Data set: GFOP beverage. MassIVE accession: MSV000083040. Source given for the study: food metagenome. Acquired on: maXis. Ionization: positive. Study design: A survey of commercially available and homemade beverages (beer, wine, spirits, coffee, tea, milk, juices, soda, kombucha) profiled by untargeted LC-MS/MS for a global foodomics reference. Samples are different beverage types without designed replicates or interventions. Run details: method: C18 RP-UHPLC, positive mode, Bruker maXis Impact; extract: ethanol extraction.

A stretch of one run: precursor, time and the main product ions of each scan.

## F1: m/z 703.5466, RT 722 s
ProductMz: 293.2123, 319.2261, 321.2391, 365.1047, 365.1346, 411.3490, 564.4641, 615.4977, 701.4198, 701.5323, 703.5477
norm. int.: 4, 6, 4, 8, 7, 4, 5, 4, 3, 75, 100

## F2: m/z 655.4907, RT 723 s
ProductMz: 337.1044, 338.1079, 339.1113, 355.2878, 356.2856, 377.2697, 378.2699, 405.3079, 406.3048, 427.2770, 428.2863, 545.4568, 546.4600, 567.4372, 589.4794, 590.4860, 591.4622, 592.4602, 655.4925
norm. int.: 7, 10, 3, 9, 3, 5, 3, 4, 3, 5, 4, 8, 3, 5, 63, 18, 12, 5, 100

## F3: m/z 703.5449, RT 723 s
ProductMz: 135.0035, 263.1606, 319.2271, 321.2442, 365.1020, 365.1397, 383.3172, 613.4827, 701.5325, 703.5453
norm. int.: 7, 4, 4, 6, 8, 5, 4, 4, 80, 100

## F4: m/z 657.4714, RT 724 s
ProductMz: 377.2684, 568.4398, 588.5354, 589.4823, 590.4827, 591.4600, 592.4622, 593.4579, 655.4868
norm. int.: 4, 5, 4, 100, 33, 42, 15, 5, 53

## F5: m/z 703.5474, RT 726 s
ProductMz: 99.0817, 135.0047, 293.2103, 294.2093, 319.2249, 321.2424, 322.2413, 365.1047, 365.1338, 383.3172, 405.2923, 411.3400, 419.2877, 445.2926, 447.3116, 475.3413, 476.3466, 503.3725, 531.4061, 559.4279, 587.4615, 588.4673, 613.4721, 614.4850, 615.4935, 700.5223, 701.5327, 703.5488
norm. int.: 2, 3, 5, 1, 4, 10, 3, 6, 4, 4, 1, 2, 1, 4, 3, 6, 2, 2, 1, 1, 6, 3, 2, 2, 1, 2, 31, 100

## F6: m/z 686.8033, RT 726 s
ProductMz: 447.2923, 481.8041, 615.4962, 616.4981, 617.4919, 618.4811, 683.4323, 686.7994
norm. int.: 4, 5, 93, 46, 28, 10, 6, 100

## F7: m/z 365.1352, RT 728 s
ProductMz: 185.0434, 203.0513, 243.0994, 365.1358
norm. int.: 8, 36, 13, 100

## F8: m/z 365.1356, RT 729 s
ProductMz: 185.0399, 203.0540, 243.0988, 365.1349
norm. int.: 12, 29, 10, 100

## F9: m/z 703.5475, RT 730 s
ProductMz: 99.0809, 293.2098, 294.2149, 321.2407, 322.2453, 323.2508, 365.1071, 365.1354, 383.3147, 384.3200, 405.2927, 411.3487, 412.3516, 425.3274, 447.3089, 448.3109, 475.3374, 503.3707, 559.4254, 587.4629, 588.4667, 593.5081, 615.4958, 616.5003, 617.4963, 641.5083, 701.5320, 703.5471
norm. int.: 1, 4, 1, 12, 3, 1, 2, 1, 3, 1, 1, 1, 1, 1, 7, 2, 1, 1, 1, 2, 1, 1, 4, 2, 1, 1, 4, 100

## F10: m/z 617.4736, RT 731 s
ProductMz: 313.2411, 335.2224, 353.2673, 365.1126, 369.2994, 507.4351, 508.4443, 529.4279, 540.0032, 558.0165, 614.4326, 615.4929, 615.5768, 617.4728
norm. int.: 6, 5, 7, 6, 5, 16, 8, 5, 14, 5, 5, 21, 8, 100

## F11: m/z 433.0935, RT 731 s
ProductMz: 185.0428, 203.0508, 365.1060, 366.1066
norm. int.: 4, 20, 100, 11

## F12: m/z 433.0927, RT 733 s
ProductMz: 177.0157, 185.0398, 203.0521, 365.1056, 366.1100, 367.1069
norm. int.: 4, 8, 29, 100, 17, 5

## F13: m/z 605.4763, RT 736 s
ProductMz: 109.1029, 127.1123, 165.1654, 183.1731, 284.2968, 365.1089, 383.3167, 384.3161, 405.2979, 406.3018, 411.3499, 433.3273, 439.3801, 440.3815, 461.3634, 462.3572, 603.4561, 603.5051, 605.4746
norm. int.: 3, 4, 2, 6, 3, 2, 17, 3, 8, 2, 6, 4, 10, 3, 5, 2, 3, 2, 100

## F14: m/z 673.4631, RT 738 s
ProductMz: 383.3155, 405.3024, 439.3818, 461.3658, 605.4751, 606.4780, 607.4776
norm. int.: 14, 7, 9, 7, 100, 43, 8

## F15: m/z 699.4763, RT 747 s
ProductMz: 237.1482, 293.2090, 321.2354, 327.2557, 349.2409, 411.3522, 447.2817, 475.3431, 493.4263, 587.4582, 631.4922, 632.4927, 633.4879
norm. int.: 7, 11, 7, 11, 7, 9, 6, 6, 9, 9, 100, 36, 7

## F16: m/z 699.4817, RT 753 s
ProductMz: 327.2525, 383.3177, 521.4526, 543.4290, 544.4290, 631.4893, 632.4942, 633.5021
norm. int.: 6, 4, 7, 5, 4, 100, 49, 12

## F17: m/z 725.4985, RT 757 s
ProductMz: 377.2695, 407.3209, 411.3499, 547.4662, 591.4943, 657.5072, 658.5100, 659.5142, 685.4268, 725.4903
norm. int.: 6, 6, 8, 6, 6, 100, 49, 9, 6, 35

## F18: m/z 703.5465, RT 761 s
ProductMz: 183.1761, 225.1869, 225.2211, 265.1789, 266.1767, 293.2097, 311.2184, 321.2446, 365.1071, 407.3144, 411.3457, 439.3771, 440.3868, 447.3133, 461.3602, 481.3891, 503.3699, 504.3739, 531.4067, 701.5378, 703.5466
norm. int.: 2, 2, 2, 10, 2, 4, 2, 2, 8, 3, 2, 4, 2, 2, 4, 5, 12, 6, 2, 3, 100

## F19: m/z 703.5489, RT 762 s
ProductMz: 95.0857, 183.1752, 197.1929, 237.1516, 265.1772, 266.1792, 293.2071, 311.2206, 321.2394, 365.1048, 365.1412, 366.1426, 383.3156, 407.3167, 411.3438, 421.2971, 439.3770, 461.3536, 462.3671, 475.3358, 481.3914, 482.3867, 503.3709, 504.3797, 531.3891, 599.5084, 701.5278, 703.5482
norm. int.: 1, 2, 1, 1, 12, 3, 8, 2, 1, 4, 5, 1, 2, 2, 3, 1, 5, 3, 1, 2, 4, 2, 16, 6, 1, 2, 4, 100

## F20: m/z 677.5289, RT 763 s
ProductMz: 155.0699, 239.2351, 327.2483, 337.1014, 355.2829, 365.1375, 366.1351, 383.3163, 405.2992, 407.3122, 421.2964, 449.3255, 523.4741, 524.4785, 545.4592, 546.4509, 551.5134, 573.4893, 574.4867, 675.5143, 677.5336
norm. int.: 5, 8, 9, 19, 5, 59, 9, 6, 6, 5, 8, 6, 17, 11, 8, 7, 5, 9, 10, 33, 100

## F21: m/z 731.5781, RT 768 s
ProductMz: 135.0042, 293.2105, 319.2274, 321.2417, 322.2456, 411.3462, 433.3300, 475.3398, 476.3405, 477.3426, 531.4022, 593.5105, 597.4910, 615.4888, 616.4963, 729.5655, 731.5809
norm. int.: 2, 4, 3, 16, 3, 5, 2, 11, 2, 2, 2, 2, 2, 4, 3, 30, 100

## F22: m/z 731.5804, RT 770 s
ProductMz: 135.0020, 209.1163, 293.2099, 294.2111, 319.2260, 321.2422, 322.2452, 323.2541, 411.3477, 412.3539, 447.3176, 453.3593, 475.3414, 476.3473, 503.3775, 531.4084, 587.4638, 593.5269, 594.5200, 615.4950, 616.5023, 617.4977, 727.9851, 729.5677, 731.5793
norm. int.: 3, 1, 2, 1, 1, 15, 3, 1, 4, 2, 2, 1, 9, 3, 1, 1, 2, 2, 1, 5, 2, 1, 1, 21, 100

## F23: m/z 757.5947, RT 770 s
ProductMz: 321.2420, 322.2477, 437.3668, 475.3465, 476.3506, 591.4914, 601.5267, 617.5132, 618.5195, 619.4877, 641.5110, 642.5208, 755.4582, 755.5891, 757.5959
norm. int.: 9, 3, 2, 8, 4, 2, 2, 2, 2, 2, 6, 2, 9, 13, 100

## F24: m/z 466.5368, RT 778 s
ProductMz: 242.2877, 464.5168, 466.5347
norm. int.: 3, 2, 100

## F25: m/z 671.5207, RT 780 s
ProductMz: 365.1071, 369.3034, 407.3151, 408.3235, 429.3006, 561.4924, 562.4849, 583.4691, 668.4076, 669.3416, 669.4335, 669.9255, 671.5235
norm. int.: 16, 6, 8, 8, 9, 9, 5, 8, 5, 5, 12, 6, 100

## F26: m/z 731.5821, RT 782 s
ProductMz: 239.2380, 265.1668, 267.0470, 293.2079, 321.2416, 322.2448, 323.2520, 365.1052, 409.3262, 411.3498, 412.3561, 439.3742, 447.3103, 448.3105, 475.3439, 476.3417, 477.3630, 587.4697, 615.4975, 616.4969, 643.5358, 671.5278, 672.5200, 728.4692, 728.9749, 729.5650, 731.5804
norm. int.: 2, 2, 3, 3, 17, 4, 3, 3, 2, 8, 2, 2, 4, 2, 5, 3, 2, 2, 4, 2, 3, 3, 2, 2, 2, 8, 100

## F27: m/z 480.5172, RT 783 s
ProductMz: 228.2349, 242.2835, 254.2827, 256.2640, 257.2636, 284.2985, 365.1068, 480.5162
norm. int.: 3, 1, 1, 8, 1, 1, 3, 100

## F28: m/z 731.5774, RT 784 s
ProductMz: 321.2407, 322.2445, 323.2615, 365.1072, 411.3504, 412.3522, 413.3494, 433.3298, 437.3564, 447.3113, 449.3185, 467.4124, 475.3367, 505.3867, 615.4982, 617.4998, 643.5264, 729.5694, 731.5792
norm. int.: 7, 5, 4, 4, 6, 1, 2, 3, 1, 2, 1, 2, 5, 2, 3, 2, 2, 4, 100

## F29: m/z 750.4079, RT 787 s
ProductMz: 709.3812, 710.3855, 711.3801, 712.3856
norm. int.: 100, 49, 51, 17

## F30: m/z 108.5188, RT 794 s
ProductMz: 57.9389, 88.0046, 90.9462, 97.0107, 99.9500, 101.9484, 102.9583, 106.0156
norm. int.: 50, 54, 25, 100, 48, 31, 24, 44

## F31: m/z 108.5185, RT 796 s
ProductMz: 57.9391, 88.0042, 90.9483, 92.9497, 97.0114, 99.9498, 101.9480, 106.0162
norm. int.: 29, 58, 60, 18, 18, 100, 28, 49

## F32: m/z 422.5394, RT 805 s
ProductMz: 131.0008, 149.0118, 167.0214, 297.4879, 298.4859, 307.4925, 317.4961, 318.4863, 376.5185
norm. int.: 100, 78, 30, 20, 23, 27, 29, 25, 37

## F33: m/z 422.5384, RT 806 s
ProductMz: 131.0025, 149.0119, 167.0219, 247.9064, 278.9250, 287.9533, 331.9541, 393.9753, 415.9711
norm. int.: 100, 54, 23, 14, 17, 15, 14, 13, 15
